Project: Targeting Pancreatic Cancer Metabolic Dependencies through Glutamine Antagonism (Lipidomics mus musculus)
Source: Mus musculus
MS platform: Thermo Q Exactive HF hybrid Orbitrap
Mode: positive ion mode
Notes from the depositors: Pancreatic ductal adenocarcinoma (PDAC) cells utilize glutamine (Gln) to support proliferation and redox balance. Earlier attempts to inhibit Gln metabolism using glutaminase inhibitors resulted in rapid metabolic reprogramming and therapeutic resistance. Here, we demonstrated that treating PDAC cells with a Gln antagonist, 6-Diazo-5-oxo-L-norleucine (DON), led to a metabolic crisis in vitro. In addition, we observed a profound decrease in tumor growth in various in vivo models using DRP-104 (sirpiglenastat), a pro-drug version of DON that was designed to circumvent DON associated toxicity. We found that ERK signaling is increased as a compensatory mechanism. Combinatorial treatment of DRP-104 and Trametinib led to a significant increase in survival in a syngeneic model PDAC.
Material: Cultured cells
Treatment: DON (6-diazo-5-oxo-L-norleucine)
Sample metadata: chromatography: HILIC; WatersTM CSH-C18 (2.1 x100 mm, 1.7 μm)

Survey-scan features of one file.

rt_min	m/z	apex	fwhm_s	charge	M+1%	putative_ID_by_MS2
3.53	520.368	3.4e5	6	1	39
3.53	403.233	2.3e5	395	1	24
3.53	403.281	1.9e5	6	-	-
3.62	524.371	7.3e5	7	1	28
3.71	350.305	3.6e5	7	1	33
3.75	398.305	1.8e5	7	-	-
3.79	403.282	3.5e5	7	1	25
3.82	369.347	6.9e5	7	1	21
3.82	382.310	2.4e5	5	1	32
3.95	374.378	2.2e5	7	1	29
3.97	379.282	5.7e5	7	1	22
4.10	510.392	2.2e5	8	1	30
4.32	351.287	2.1e5	7	1	19
4.36	413.324	2.0e6	7	1	23
4.36	391.342	6.6e5	7	1	23
4.43	902.395	2.7e5	7	1	55
4.43	885.368	2.1e5	7	1	57
4.47	388.394	1.2e6	7	1	28
4.47	439.339	9.1e5	8	1	27
4.47	417.357	2.5e5	8	1	24
4.49	352.321	6.5e5	7	1	23
4.49	391.284	2.9e5	39	1	27
4.49	371.316	2.1e5	39	-	-
4.51	537.879	4.1e5	5	1	16
4.51	555.890	1.9e5	5	-	-
4.62	350.303	8.1e5	7	1	33
4.80	655.585	4.5e5	7	1	42
4.80	537.879	3.3e5	8	1	17
4.86	362.342	1.2e6	7	1	26
4.93	365.302	8.4e6	8	1	23
4.93	707.616	2.8e5	7	1	48
4.93	383.204	1.9e5	34	-	-
4.97	397.379	5.8e5	7	1	23
4.97	425.374	3.2e5	7	1	28
4.97	483.427	3.1e5	5	1	26
4.97	447.356	2.0e5	5	1	25
5.06	362.342	3.0e5	7	1	25
5.30	391.284	3.3e6	7	1	27
5.30	413.266	1.0e6	7	1	27
5.30	449.338	5.3e5	7	1	29
5.30	478.389	2.5e5	7	1	30
5.44	371.315	8.2e7	7	1	24	C22H43O4+
5.44	393.297	2.2e7	7	1	24
5.44	763.606	8.1e6	7	1	51
5.44	388.342	3.6e6	7	1	23
5.44	429.368	1.9e6	7	1	29
5.44	458.420	1.7e6	7	1	29
5.44	416.373	9.8e5	7	1	29
5.44	430.389	7.3e5	7	1	31
5.44	472.436	5.9e5	7	1	31
5.44	401.341	5.5e5	7	1	34
5.44	758.650	5.4e5	4	-	-
5.44	444.404	4.2e5	7	1	27
5.44	793.631	3.4e5	6	1	44
5.44	470.420	3.0e5	7	1	18
5.44	402.357	2.0e5	7	-	-
5.46	409.271	9.1e5	7	1	32
5.46	458.472	8.5e5	6	1	27
5.46	537.879	4.1e5	12	1	23
5.53	353.302	2.4e5	7	1	20
5.72	354.336	1.3e6	6	1	24
5.74	441.355	8.5e5	6	1	27
5.74	360.323	4.4e5	6	1	25
5.74	396.395	3.9e5	6	1	28
5.74	419.373	2.8e5	6	1	22
5.74	409.379	2.7e5	5	1	26
5.94	449.266	5.8e5	6	1	26
6.00	364.357	1.1e6	6	1	26
6.18	425.378	7.2e5	6	1	31
6.18	460.415	5.9e5	6	1	34
6.18	501.441	5.3e5	6	1	38
6.39	367.318	2.4e6	7	1	23
6.59	360.324	7.7e5	7	1	23
6.90	676.492	2.0e5	13	1	38
7.16	838.560	1.7e5	8	1	52
7.18	437.410	3.1e5	7	1	27
7.70	366.373	3.2e6	8	1	26
7.70	424.426	3.1e5	8	1	28
7.70	388.355	1.9e5	8	1	24
7.86	702.507	2.2e5	10	1	45
7.94	477.297	3.6e5	8	1	27
8.38	876.560	2.2e5	7	1	47
8.40	537.879	6.1e5	5	1	18
8.40	597.936	1.9e5	5	1	22
8.40	555.889	1.8e5	5	1	15
8.57	537.879	1.3e6	5	1	18
8.57	597.937	5.2e5	5	1	22
8.57	555.889	5.0e5	5	1	18
8.57	578.905	2.8e5	5	1	18
8.57	535.884	2.7e5	5	1	16
8.57	533.885	2.1e5	5	1	21
8.60	675.544	5.1e5	8	1	37
8.62	902.576	3.4e5	9	1	56
8.62	907.531	1.8e5	10	1	54
8.75	678.507	1.9e6	8	1	39	PC 28:0, C36H72NO8P [M+H]+
8.75	700.489	2.0e5	8	1	39
8.94	701.560	1.0e6	9	1	42
8.94	723.541	2.5e5	8	1	42
9.05	704.523	3.3e6	9	1	43	PC 30:1, C38H74NO8P [M+H]+
9.05	726.504	4.0e5	9	1	41
9.22	754.538	3.6e5	8	1	47
9.40	730.538	2.5e6	8	1	44	PC 32:2, C40H76NO8P [M+H]+
9.40	752.520	2.9e5	8	1	44
9.53	780.553	4.8e5	9	1	51
9.59	537.879	2.4e5	9	1	17
9.59	531.408	1.8e5	69	1	35
9.83	871.569	1.8e5	10	1	53
9.90	689.559	2.9e5	8	1	40
9.98	756.554	4.5e5	14	1	47
10.05	704.523	4.0e5	10	1	42
10.05	692.523	2.6e5	9	1	45
10.14	780.554	2.1e5	9	1	47
10.29	664.528	3.6e5	9	1	35
10.42	718.538	5.3e5	10	1	44
10.42	806.569	1.9e5	14	1	47
10.48	836.544	1.8e5	9	1	64
10.66	859.531	1.9e5	10	1	49
10.68	690.543	3.3e5	17	1	43
10.68	854.575	2.6e5	12	1	49
10.68	577.519	2.2e5	10	1	42
10.77	744.554	3.6e5	9	1	45
10.79	537.879	4.5e5	5	1	17
10.79	533.884	4.2e5	5	1	22
10.79	593.906	2.3e5	5	-	-
10.79	555.889	2.0e5	5	1	20
10.79	597.936	1.9e5	5	1	21
10.83	740.559	1.9e5	9	1	47
10.94	904.591	9.3e5	9	1	51
10.94	909.546	4.9e5	9	1	58
10.94	627.535	4.3e5	9	1	47
10.94	887.565	2.6e5	9	1	53
10.94	931.528	2.2e5	9	1	52
10.96	880.591	5.9e5	10	1	50
10.96	603.534	3.9e5	10	1	41
10.96	885.546	3.2e5	15	1	49
10.96	863.564	1.9e5	9	1	50
10.96	716.559	1.8e5	10	1	43
10.98	537.879	2.2e5	5	1	15
11.00	756.554	3.1e5	10	1	47
11.02	762.528	3.5e5	10	1	46
11.06	730.538	2.0e5	9	1	44
11.13	788.543	2.5e5	17	1	47
11.30	806.569	2.7e5	9	1	48
11.30	782.569	2.5e5	16	1	53
11.35	756.554	2.4e5	14	1	46
11.39	703.575	7.4e6	8	1	46
11.39	725.556	2.2e6	9	1	44
11.39	810.534	2.0e5	12	1	44
11.50	537.879	7.5e5	6	1	17
11.50	597.936	2.7e5	9	1	22
11.50	555.889	2.6e5	9	1	16
11.50	533.884	2.4e5	5	1	23
11.56	706.538	2.5e6	9	1	43	PC 30:0, C38H76NO8P [M+H]+
11.56	728.520	6.8e5	8	1	41
11.58	832.585	2.5e5	17	1	51
11.76	738.647	4.2e5	9	1	46
11.84	690.543	3.8e5	9	1	44
11.89	766.574	4.3e5	9	1	52
11.95	732.554	9.7e6	13	1	45
11.95	754.535	1.4e6	10	1	48
11.95	839.513	2.6e5	13	1	45
12.06	716.559	3.3e5	10	1	43
12.12	792.590	3.5e5	10	1	51
12.17	782.569	1.3e6	9	1	50
12.17	906.606	2.3e5	8	1	58
12.25	722.512	1.8e5	9	1	46
12.27	704.559	2.3e5	10	1	50
12.27	766.594	1.8e5	9	1	44
12.32	758.569	8.4e6	10	1	47	PC 34:2, C42H80NO8P [M+H]+
12.32	780.551	1.2e6	10	1	49
12.32	865.528	2.2e5	10	1	47
12.49	808.584	1.0e6	18	1	51
12.51	754.535	3.0e5	12	-	-
12.60	705.590	2.0e6	9	1	45	SM 34:0;O2, C39H81N2O6P [M+H]+
12.60	537.879	2.4e5	9	1	17
12.60	790.574	2.2e5	9	1	52
12.62	727.572	5.4e5	9	1	43
12.64	558.485	2.0e5	9	1	43
12.71	722.554	3.1e5	10	1	46
12.71	700.572	1.8e5	9	1	49
12.84	724.527	1.9e5	9	1	47
12.88	742.574	2.0e5	9	1	50
12.94	716.559	2.8e5	9	1	40
12.97	740.523	2.7e5	8	1	45
12.99	784.585	1.4e6	14	1	51
13.01	690.543	5.0e5	9	1	42
13.01	806.567	1.9e5	14	1	52
13.07	716.522	7.4e5	8	1	42
13.07	768.590	1.8e5	9	1	47
13.09	792.590	1.2e6	6	1	49
13.09	906.606	9.0e5	6	1	52
13.09	911.561	5.2e5	8	1	61
13.09	629.550	4.9e5	6	1	43
13.09	933.543	2.7e5	8	1	55
13.09	889.580	2.7e5	8	1	56
13.12	814.572	1.8e5	6	1	43
13.14	720.554	3.4e5	6	1	42
13.14	732.554	2.5e5	9	1	42
13.18	766.538	8.1e5	9	1	49
13.18	742.574	2.6e5	11	1	45
13.18	808.585	2.5e5	8	1	51
13.18	788.520	2.3e5	8	1	50
13.24	818.605	1.1e6	6	1	53
13.26	716.559	1.4e6	6	1	44
13.26	738.541	2.6e5	7	1	48
13.29	753.613	7.6e6	7	1	43
13.29	775.594	1.2e6	7	1	42
13.29	752.606	4.9e5	5	-	-
13.29	860.572	2.7e5	7	1	43
13.29	537.879	2.4e5	5	1	13
13.31	692.559	3.8e6	5	1	42	PC O-30:0, C38H78NO7P [M+H]+
13.31	766.574	1.6e6	5	1	46	PC O-36:5, C44H80NO7P [M+H]+
13.31	784.584	1.4e6	8	1	52
13.31	748.527	1.2e6	5	1	46
13.31	714.540	5.1e5	5	1	41
13.31	770.509	3.5e5	5	1	48
13.31	788.555	2.9e5	5	1	50
13.33	746.569	2.2e6	8	1	47
13.33	768.551	3.4e5	8	1	42
13.33	806.566	2.1e5	8	1	47
13.38	882.606	1.3e6	5	1	49
13.38	605.550	1.0e6	5	1	40
13.38	887.561	8.4e5	5	1	49
13.38	792.590	7.1e5	9	1	52
13.38	865.580	4.7e5	5	1	57
13.38	909.543	3.7e5	5	1	46
13.40	742.575	2.2e5	9	-	-
13.44	774.543	3.2e5	9	1	53
13.46	810.600	8.7e5	9	1	47
13.48	772.585	1.8e6	7	1	54	C43H83NO8P+
13.48	716.559	8.1e5	12	1	44
13.48	794.566	2.5e5	7	1	58
13.48	724.569	1.8e5	5	1	49
13.51	718.574	1.3e7	7	1	43	PC O-32:1, C40H80NO7P [M+H]+
13.51	790.558	4.3e6	6	1	46
13.51	740.556	1.6e6	7	1	44	C40H80NNaO7P+
13.51	812.540	1.0e6	6	1	43
13.51	776.627	5.2e5	6	1	48
13.51	834.522	3.7e5	6	1	53
13.51	361.222	3.1e5	980	-	-
13.56	768.590	7.4e6	6	1	49	PC O-36:4, C44H82NO7P [M+H]+
13.56	750.543	1.7e6	6	1	50
13.56	772.524	4.0e5	6	1	47
13.56	742.576	3.3e5	7	1	51
13.56	826.642	2.5e5	6	-	-
13.58	744.590	4.6e6	6	-	-
13.58	766.572	6.7e5	6	1	44
13.61	794.605	6.9e6	7	1	54	PC O-38:5, C46H84NO7P [M+H]+
13.61	776.558	1.1e6	7	1	52
13.61	798.540	2.5e5	7	1	81
13.61	852.658	2.0e5	7	1	63
13.63	816.587	1.1e6	7	1	51
13.65	820.621	1.3e6	7	1	54
13.65	674.512	6.1e5	7	1	40
13.65	742.538	1.8e5	7	1	50
13.67	724.527	4.0e6	5	1	48	C41H75NO7P+
13.67	746.509	9.4e5	5	1	45
13.67	768.491	2.9e5	5	1	43
13.67	842.603	2.0e5	7	1	53
13.69	834.600	6.6e5	5	1	50
13.72	784.584	7.5e5	7	1	49
13.72	706.575	3.3e5	5	1	49
13.74	745.593	2.0e6	8	1	26
13.74	750.542	1.6e6	8	1	49
13.74	772.524	3.6e5	8	1	49
13.74	908.622	2.5e5	5	1	51
13.74	631.566	1.8e5	5	1	38
13.76	704.559	2.2e5	5	1	42
13.76	836.615	2.0e5	8	1	55
13.76	730.538	2.0e5	6	1	41
13.78	810.600	6.6e5	7	-	-
13.78	731.606	6.4e5	5	1	43
13.78	753.587	1.8e5	5	-	-
13.78	776.558	1.7e5	7	-	-
13.80	734.569	3.8e6	6	1	45
13.80	676.527	9.8e5	6	1	43
13.80	756.551	5.7e5	6	1	46
13.80	768.589	4.4e5	7	1	46
13.80	698.509	2.3e5	6	1	40
13.80	756.590	2.3e5	6	1	52
13.80	465.427	2.1e5	109	1	35
13.80	792.588	1.9e5	11	-	-
13.83	748.525	8.0e5	4	-	-
13.85	726.543	4.0e6	7	1	46
13.85	702.543	8.2e5	7	1	44
13.85	371.315	4.9e5	78	-	-
13.85	867.544	4.5e5	8	1	46
13.85	730.574	4.1e5	7	1	51
13.85	556.493	4.0e5	8	1	33
13.85	561.448	2.1e5	7	-	-
13.88	760.584	4.9e7	7	1	46	PC 34:1, C42H82NO8P [M+H]+
13.88	782.566	6.5e6	7	1	50
13.88	752.559	4.4e6	7	1	45
13.88	818.637	3.2e6	7	1	50
13.88	706.574	7.6e5	8	1	54
13.88	589.460	5.7e5	74	1	32
13.88	794.605	5.1e5	8	1	44
13.88	774.540	4.7e5	7	1	55
13.88	719.577	4.0e5	7	-	-
13.88	798.540	3.3e5	7	1	63
13.88	1542.143	3.3e5	7	1	94
13.88	1162.856	2.8e5	7	-	-
13.88	443.445	2.8e5	111	1	36
13.88	700.527	2.3e5	7	-	-
13.88	1513.137	2.2e5	8	-	-
13.91	778.574	8.1e5	6	1	39
13.91	391.284	6.4e5	67	1	26
13.91	792.552	5.5e5	5	-	-
13.91	1547.179	2.6e5	5	-	-
13.91	449.337	2.4e5	26	1	22
13.91	1569.162	2.1e5	5	1	37
13.94	810.600	3.5e6	7	1	54
13.94	610.184	2.9e6	14	1	48
13.94	832.581	5.2e5	8	1	51
13.94	868.652	2.3e5	9	-	-
13.94	795.574	1.8e5	7	2	89
13.96	786.600	3.8e7	8	1	50	PC 36:2, C44H84NO8P [M+H]+
13.96	808.581	5.7e6	6	1	49
13.96	770.605	2.4e6	6	1	47
13.96	844.653	2.1e6	8	1	56
13.96	836.615	1.2e6	6	1	54
13.96	893.559	5.4e5	8	1	57
13.96	809.083	3.7e5	6	1	31
13.96	1572.192	3.1e5	6	-	-
13.96	582.508	2.9e5	11	-	-
13.96	792.586	2.8e5	8	1	53
13.96	824.555	2.8e5	6	1	61
13.96	1595.177	2.8e5	6	1	87
13.96	1201.377	2.5e5	6	2	142
13.96	890.585	2.0e5	6	1	43
13.98	732.590	2.9e6	8	1	44	PC O-33:1, C41H82NO7P [M+H]+
13.98	794.625	9.7e5	6	1	45
13.98	750.542	3.0e5	7	-	-
13.98	816.608	2.9e5	6	-	-
13.98	755.575	1.8e5	8	-	-
14.01	538.519	2.4e6	6	1	37
14.01	560.501	1.9e6	6	1	33
14.01	520.508	1.9e6	6	1	38
14.01	596.572	1.7e6	6	1	41
14.01	796.620	1.3e6	6	1	51
14.01	776.580	2.1e5	6	1	59
14.01	768.553	1.9e5	7	1	66
14.01	700.527	1.8e5	7	-	-
14.04	758.605	8.1e5	7	1	51
14.04	510.488	5.0e5	6	1	35
14.04	568.540	4.5e5	6	-	-
14.04	818.603	3.5e5	6	1	48
14.04	782.606	1.8e5	6	-	-
14.06	748.585	3.0e5	7	1	46
14.08	768.589	3.6e5	5	1	45
14.08	820.641	3.2e5	10	1	49
14.10	718.538	2.1e6	5	1	45	PE 34:1, C39H76NO8P [M+H]+
14.10	740.520	4.9e5	5	1	42
14.10	550.217	2.4e5	17	1	42
14.13	738.543	2.2e5	8	1	40
14.15	768.553	4.7e6	6	1	48
14.15	790.535	9.4e5	6	1	52
14.15	812.517	3.0e5	6	1	48
14.15	794.568	2.4e5	7	1	54
14.18	744.553	4.1e6	7	1	43
14.18	766.535	8.2e5	7	1	49
14.18	788.517	3.2e5	7	1	43
14.20	718.574	1.2e6	6	1	50
14.20	532.439	7.4e5	10	1	34
14.20	573.465	7.0e5	10	1	36
14.20	515.412	5.3e5	8	1	34
14.20	820.621	5.0e5	6	1	52
14.20	728.558	3.8e5	7	1	44
14.20	537.394	3.1e5	8	1	33
14.20	740.558	1.8e5	12	1	43
14.22	663.453	2.7e6	14	1	46
14.22	721.506	2.4e6	12	1	48
14.22	770.605	1.7e6	11	1	50
14.22	750.558	1.3e6	14	1	50
14.22	764.574	1.2e6	14	1	56
14.22	680.480	1.1e6	14	1	49
14.22	690.543	2.3e5	7	1	35
14.22	685.435	2.0e5	10	1	40
14.22	780.568	1.8e5	14	1	47
14.25	796.621	1.3e6	10	1	51
14.25	822.636	5.6e5	5	1	46
14.25	595.588	4.8e5	5	1	43
14.25	537.535	4.3e5	5	1	36
14.27	744.590	6.8e6	5	1	48
14.27	812.615	1.3e6	7	1	52
14.27	834.597	2.2e5	7	1	41
14.29	776.558	8.2e5	5	1	52
14.29	752.560	4.1e5	17	-	-
14.29	796.582	2.2e5	7	1	47
14.29	798.540	2.1e5	7	1	60
14.31	720.590	5.2e6	5	1	46	PC O-32:0, C40H82NO7P [M+H]+
14.31	774.600	1.4e6	7	1	47
14.31	562.516	7.1e5	5	1	34
14.31	726.543	6.9e5	5	1	43
14.31	742.572	6.6e5	5	1	45
14.31	800.615	6.6e5	7	1	46
14.31	792.587	2.5e5	12	1	46
14.33	540.534	1.6e6	4	-	-
14.33	598.588	4.6e5	6	-	-
14.33	447.346	2.7e5	80	-	-
